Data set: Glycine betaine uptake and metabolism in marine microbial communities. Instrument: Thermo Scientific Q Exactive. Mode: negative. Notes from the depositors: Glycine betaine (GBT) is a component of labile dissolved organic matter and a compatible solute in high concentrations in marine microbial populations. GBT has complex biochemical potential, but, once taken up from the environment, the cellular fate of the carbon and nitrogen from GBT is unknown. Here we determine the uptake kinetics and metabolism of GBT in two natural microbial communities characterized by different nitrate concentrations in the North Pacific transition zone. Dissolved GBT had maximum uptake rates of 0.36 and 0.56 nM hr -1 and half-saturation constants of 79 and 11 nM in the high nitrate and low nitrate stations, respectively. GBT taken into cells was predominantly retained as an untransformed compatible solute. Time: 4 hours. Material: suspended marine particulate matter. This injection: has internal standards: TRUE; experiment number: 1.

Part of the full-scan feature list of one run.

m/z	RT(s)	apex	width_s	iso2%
189.078	826	1.3e5	8	-
76.990	827	3.0e5	68	-
253.903	827	1.2e5	5	-
227.987	828	2.2e5	20	-
286.889	828	1.1e5	6	-
138.019	829	1.4e5	8	-
61.037	830	1.4e5	15	-
118.040	830	4.2e5	6	-
61.027	830	2.3e5	14	-
92.024	831	4.7e5	7	-
163.062	831	3.9e5	5	-
65.013	831	3.7e5	34	-
124.051	831	2.5e5	6	-
175.062	831	2.2e5	17	-
99.019	831	1.3e5	20	-
367.036	832	2.7e5	12	-
242.904	832	1.3e5	8	-
146.024	833	1.1e5	7	-
234.923	834	1.1e5	5	-
61.115	835	2.1e5	7	-
85.028	835	9.9e4	8	-
116.933	836	8.3e4	9	-
60.967	837	2.4e5	11	-
238.879	837	1.9e5	6	-
142.972	838	3.9e5	4	-
61.017	838	3.7e5	17	-
336.859	838	1.4e5	5	-
103.998	839	5.8e5	69	-
434.814	839	3.8e5	7	-
196.885	839	1.6e5	4	-
105.935	839	1.6e5	6	-
118.040	840	3.1e5	6	-
337.906	842	5.1e5	48	-
174.937	843	3.4e5	23	-
195.931	844	6.0e5	16	-
114.935	844	2.8e5	20	-
86.024	844	2.1e5	7	-
314.877	844	5.1e5	14	-
81.952	844	4.0e5	6	-
339.904	844	2.6e5	34	-
125.899	844	1.7e5	12	-
227.981	845	4.2e5	8	-
115.075	845	2.9e5	68	-
218.905	846	4.0e5	16	-
195.628	846	1.9e5	11	-
227.985	848	4.3e5	23	-
97.029	848	3.6e5	14	-
198.927	848	3.1e5	15	-
157.123	849	4.6e5	13	-
412.832	849	2.6e5	7	-
96.933	849	2.3e5	7	-
198.919	850	4.6e5	14	-
61.005	850	3.5e5	11	-
60.978	850	2.8e5	7	-
213.073	850	2.6e5	18	-
65.013	851	4.4e5	7	-
100.959	851	3.0e5	17	-
96.888	851	2.9e5	13	-
217.897	851	2.7e5	8	-
131.035	852	4.7e5	20	-
61.017	853	4.9e5	11	-
218.894	853	3.3e5	18	-
97.009	853	3.2e5	7	-
114.935	853	2.1e5	53	-
60.967	854	5.4e5	9	-
96.908	854	4.0e5	8	-
137.940	855	4.0e5	23	-
88.003	855	2.4e5	18	-
138.937	856	2.7e5	24	-
98.024	857	3.6e5	13	-
92.024	859	3.9e5	6	-
124.051	859	2.1e5	14	-
91.029	860	6.3e5	5	-
68.013	860	4.4e5	11	-
82.040	860	3.8e5	7	-
196.885	862	2.0e5	14	-
118.040	863	4.2e5	12	-
434.814	863	3.1e5	13	-
147.067	863	2.4e5	12	-
190.073	863	1.5e5	11	-
227.980	863	1.6e5	9	-
125.899	863	9.9e4	16	-
336.859	864	2.4e5	7	-
61.005	864	2.0e5	7	-
84.008	864	1.9e5	12	-
149.046	864	1.3e5	7	-
162.067	865	2.2e5	11	-
191.019	865	1.5e5	10	-
93.008	865	1.5e5	8	-
336.847	865	1.4e5	5	-
238.879	866	1.7e5	6	-
171.067	867	4.3e5	13	-
157.051	867	3.0e5	12	-
189.078	867	1.7e5	12	-
192.910	867	9.6e4	8	-
80.011	869	1.6e5	18	-
234.923	869	1.1e5	12	-
116.933	869	8.7e4	10	-
133.984	870	9.2e4	7	-
242.904	873	1.3e5	15	-
100.039	873	9.1e4	8	-
128.967	874	1.8e5	25	-
158.934	874	1.3e5	14	-
141.001	874	1.1e5	14	-
176.932	875	2.3e5	19	-
61.010	877	1.3e5	11	-
189.040	877	1.3e5	7	-
61.115	878	2.3e5	10	-
101.060	878	1.8e5	43	-
61.002	880	3.5e5	16	-
61.998	881	1.8e5	14	-
112.998	881	1.1e5	7	-
101.023	881	1.1e5	29	-
175.024	882	1.1e5	10	-
222.915	883	1.3e5	11	-
105.935	883	1.2e5	15	-
87.008	884	1.7e5	25	-
119.024	884	1.2e5	12	-
198.956	885	1.1e5	8	-
203.928	888	9.6e4	11	-
100.039	889	1.1e5	9	-
99.019	890	2.5e5	10	-
144.056	890	2.2e5	15	-
137.035	890	1.6e5	11	-
146.071	890	1.6e5	13	-
139.050	890	9.3e4	8	-
66.009	891	3.8e5	7	-
198.078	891	2.1e5	32	-
97.040	891	1.8e5	20	-
161.046	891	1.5e5	10	-
164.046	891	1.4e5	8	-
225.089	892	1.1e5	16	-
111.055	893	2.5e5	10	-
187.062	893	2.0e5	22	-
115.075	894	2.8e5	21	-
80.011	894	1.5e5	10	-
87.019	894	8.3e4	7	-
161.082	894	8.3e4	8	-
88.003	895	1.8e5	11	-
142.962	895	7.8e4	7	-
227.984	896	2.0e5	55	-
160.051	896	1.8e5	20	-
117.018	896	1.7e5	43	-
96.008	896	1.2e5	25	-
174.067	896	1.2e5	9	-
117.928	896	1.1e5	21	-
61.998	897	1.9e5	10	-
134.035	900	5.7e5	4	-
122.035	900	5.6e5	4	-
120.056	900	5.6e5	5	-
157.051	900	5.3e5	12	-
81.045	900	5.1e5	5	-
105.045	900	4.7e5	7	-
171.067	900	4.7e5	12	-
107.024	900	4.6e5	7	-
123.055	900	3.9e5	10	-
65.997	900	3.8e5	7	-
162.067	900	3.5e5	15	-
111.055	900	2.9e5	6	-
108.019	900	2.8e5	8	-
121.040	900	2.7e5	5	-
90.009	900	2.4e5	19	-
114.019	900	2.3e5	13	-
173.082	900	1.9e5	23	-
190.073	900	1.8e5	21	-
111.019	900	1.8e5	8	-
116.024	900	1.6e5	14	-
140.046	900	1.4e5	10	-
119.024	900	1.4e5	9	-
133.040	900	1.0e5	12	-
240.946	901	1.5e5	10	-
80.916	902	1.3e5	12	-
253.903	902	1.3e5	8	-
240.871	902	1.0e5	12	-
125.899	902	9.5e4	8	-
122.966	905	9.2e4	9	-
322.919	906	1.1e5	8	-
80.011	908	1.8e5	18	-
141.000	908	1.1e5	18	-
115.003	908	9.1e4	10	-
232.924	908	9.4e4	10	-
257.921	908	7.8e4	13	-
148.961	909	3.5e5	47	-
203.928	909	1.5e5	12	-
248.922	909	1.5e5	13	-
174.974	909	1.1e5	10	-
162.078	909	8.4e4	12	-
163.062	910	6.2e5	5	-
131.035	910	6.1e5	5	-
121.051	910	6.1e5	6	-
105.045	910	5.1e5	6	-
134.035	910	5.1e5	6	-
130.040	910	4.9e5	6	-
171.067	910	4.9e5	5	-
81.045	910	4.7e5	5	-
118.040	910	4.6e5	5	-
150.066	910	4.4e5	6	-
123.055	910	4.4e5	4	-
82.040	910	4.4e5	5	-
66.009	910	4.0e5	10	-
133.051	910	3.9e5	12	-
159.067	910	3.7e5	5	-
186.078	910	3.7e5	7	-
175.062	910	3.7e5	10	-
147.067	910	3.2e5	12	-
95.024	910	3.1e5	6	-
162.066	910	3.0e5	5	-
177.077	910	2.9e5	9	-
111.055	910	2.7e5	4	-
110.035	910	2.6e5	6	-
99.019	910	2.2e5	13	-
93.008	910	1.9e5	12	-
216.089	910	1.9e5	13	-
138.066	910	1.9e5	7	-
202.073	910	1.8e5	8	-
125.035	910	1.8e5	29	-
173.083	910	1.8e5	11	-
114.019	910	1.5e5	4	-
157.012	910	1.3e5	16	-
96.055	910	1.1e5	33	-
286.889	910	8.9e4	6	-
108.019	911	2.7e5	9	-
201.078	911	2.2e5	9	-
119.024	911	1.7e5	8	-
210.078	911	1.6e5	13	-
114.935	911	1.4e5	5	-
137.940	911	1.1e5	36	-
60.967	912	2.5e5	12	-
78.918	912	1.1e5	9	-
110.043	913	1.1e5	7	-
90.009	916	2.6e5	4	-
113.035	916	1.4e5	8	-
138.019	916	1.4e5	26	-
171.138	916	1.3e5	28	-
112.984	916	8.9e4	8	-
98.966	917	1.4e5	7	-
187.062	918	1.6e5	5	-
166.054	919	1.5e5	88	-
84.008	919	1.4e5	50	-
141.001	919	1.1e5	6	-
146.024	920	1.0e5	7	-
227.980	921	1.8e5	19	-
100.039	921	9.3e4	11	-
256.911	922	2.7e5	25	-
214.080	922	1.9e5	31	-
114.935	922	1.5e5	10	-
304.921	922	1.4e5	48	-
162.959	922	1.3e5	39	-
112.998	923	8.4e4	12	-
60.957	924	2.9e5	15	-
249.970	924	1.4e5	36	-
118.040	925	5.5e5	9	-
130.040	925	5.2e5	7	-
120.056	925	5.1e5	6	-
171.067	925	5.1e5	9	-
122.035	925	4.8e5	6	-
159.067	925	3.8e5	12	-
162.067	925	3.0e5	8	-
147.067	925	2.9e5	8	-
202.073	925	2.3e5	7	-
60.979	925	2.1e5	11	-
173.082	925	1.8e5	6	-
158.046	925	1.3e5	8	-
225.089	925	1.3e5	5	-
68.013	926	6.3e5	7	-
92.024	926	6.0e5	6	-
136.051	926	5.8e5	6	-
81.045	926	5.7e5	4	-
107.024	926	4.1e5	8	-
97.040	926	2.7e5	7	-
99.019	926	2.7e5	8	-
161.046	926	1.8e5	8	-
146.071	926	1.7e5	16	-
137.035	926	1.6e5	8	-
108.056	926	1.2e5	8	-
203.928	926	1.1e5	11	-
174.974	927	9.0e4	10	-
157.051	928	5.5e5	10	-
186.078	928	3.8e5	9	-
172.062	928	2.4e5	19	-
173.046	928	1.8e5	7	-
101.023	928	1.6e5	17	-
161.083	928	1.4e5	9	-
134.071	928	1.3e5	8	-
133.059	928	1.2e5	8	-
87.019	928	1.0e5	18	-
165.077	928	9.4e4	9	-
227.982	930	2.1e5	28	-
248.922	930	2.0e5	8	-
114.935	930	1.9e5	10	-
256.947	931	1.9e5	29	-
80.011	931	1.2e5	8	-
245.914	931	1.2e5	16	-
61.003	932	3.1e5	20	-
61.027	932	2.9e5	24	-
205.159	932	2.8e5	41	-
244.903	933	1.1e5	26	-
171.138	936	1.1e5	12	-
60.967	937	3.4e5	4	-
60.979	937	2.4e5	57	-
88.003	937	1.4e5	13	-
304.921	937	1.3e5	23	-
162.959	937	1.2e5	10	-
99.925	937	1.2e5	19	-
82.029	938	5.9e5	10	-
66.009	938	5.3e5	7	-
190.974	938	2.3e5	66	-
61.017	938	1.9e5	10	-
114.934	938	1.7e5	11	-
96.008	938	1.2e5	14	-
117.928	939	2.2e5	29	-
80.011	940	1.3e5	22	-
198.956	941	1.7e5	70	-
61.006	941	1.6e5	13	-
114.935	942	1.5e5	11	-
322.919	942	8.9e4	18	-
338.896	943	1.4e5	7	-
103.998	944	1.5e5	39	-
63.999	946	2.0e5	57	-
268.919	946	8.1e4	5	-
60.957	947	3.3e5	22	-
272.924	947	2.6e5	25	-
265.910	947	2.0e5	37	-
203.929	947	1.6e5	12	-
98.966	947	9.5e4	8	-
157.051	950	6.2e5	9	-
105.045	950	6.2e5	11	-
133.051	950	5.8e5	4	-
118.040	950	5.6e5	5	-
123.055	950	5.4e5	7	-
175.062	950	5.1e5	4	-
66.009	950	4.6e5	5	-
65.997	950	4.3e5	10	-
186.078	950	4.2e5	8	-
95.024	950	4.2e5	5	-
189.078	950	4.2e5	5	-
110.035	950	3.9e5	6	-
108.019	950	3.8e5	12	-
147.067	950	3.8e5	5	-
111.055	950	3.8e5	5	-
124.051	950	3.7e5	8	-
149.046	950	3.7e5	4	-
138.066	950	3.6e5	10	-
162.066	950	3.5e5	8	-
177.078	950	3.1e5	10	-
97.040	950	3.1e5	11	-
161.046	950	2.9e5	4	-
144.056	950	2.7e5	8	-
173.083	950	2.7e5	13	-
146.071	950	2.6e5	9	-
172.062	950	2.5e5	6	-
152.046	950	2.4e5	11	-
125.035	950	2.3e5	17	-
187.062	950	2.3e5	10	-
173.046	950	2.3e5	39	-
93.008	950	2.2e5	20	-
146.035	950	2.2e5	8	-
137.035	950	2.1e5	25	-
216.089	950	2.0e5	27	-
135.055	950	2.0e5	17	-
100.039	950	1.9e5	9	-
161.082	950	1.9e5	8	-
184.062	950	1.8e5	8	-
210.078	950	1.8e5	5	-
116.024	950	1.8e5	15	-
190.073	950	1.8e5	23	-
166.062	950	1.8e5	6	-
150.030	950	1.7e5	11	-
164.046	950	1.7e5	8	-
96.008	950	1.6e5	32	-
185.083	950	1.4e5	9	-
225.089	950	1.4e5	14	-
158.047	950	9.7e4	8	-
249.970	952	1.3e5	8	-
122.966	952	1.2e5	17	-
61.003	953	4.7e5	8	-
165.019	954	3.6e5	14	-
61.010	955	1.3e5	11	-
253.903	955	1.3e5	21	-
174.974	955	1.3e5	12	-
248.922	956	1.4e5	25	-
102.055	956	9.8e4	14	-
140.965	957	4.0e5	138	-
338.896	957	1.4e5	16	-
146.024	957	9.9e4	10	-
238.949	958	3.4e5	72	-
60.978	958	2.8e5	20	-
63.999	958	1.3e5	8	-
117.018	959	1.4e5	11	-
61.027	960	2.9e5	18	-
266.910	961	9.1e4	8	-
108.039	962	1.0e5	11	-
232.924	963	1.3e5	26	-
236.915	963	1.3e5	9	-
114.935	963	1.3e5	17	-
245.914	964	1.8e5	24	-
304.921	964	1.7e5	18	-
90.009	965	6.3e5	7	-
81.045	965	5.8e5	13	-
130.040	965	5.8e5	14	-
